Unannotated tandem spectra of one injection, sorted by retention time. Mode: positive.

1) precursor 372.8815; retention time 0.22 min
```
[169.986]=100
[120.003]=59
[191.041]=48
[90.977]=46
[306.978]=24
[100.917]=16
[237.973]=15
[191.077]=13
[177.061]=12
[177.025]=10
[140.069]=10
[112.896]=9
[305.961]=9
[98.919]=8
[132.003]=8
[134.019]=8
[80.948]=6
[219.083]=5
[158.964]=5
[236.908]=4
[219.945]=4
[62.982]=3
[200.041]=3
[153.921]=3
[187.973]=3
[180.894]=3
[96.922]=3
[185.040]=3
```

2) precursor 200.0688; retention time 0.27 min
```
[82.945]=100
[80.948]=49
[139.087]=2
```

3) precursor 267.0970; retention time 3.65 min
```
[267.097]=100
[249.112]=7
[90.977]=6
[123.081]=6
[225.112]=6
[62.982]=5
[109.065]=4
[149.060]=4
[169.086]=4
[158.906]=3
[152.926]=3
[81.070]=3
[193.903]=3
[149.818]=3
[87.880]=3
```

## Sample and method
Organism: Homo sapiens
Acquired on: Q Exactive
Study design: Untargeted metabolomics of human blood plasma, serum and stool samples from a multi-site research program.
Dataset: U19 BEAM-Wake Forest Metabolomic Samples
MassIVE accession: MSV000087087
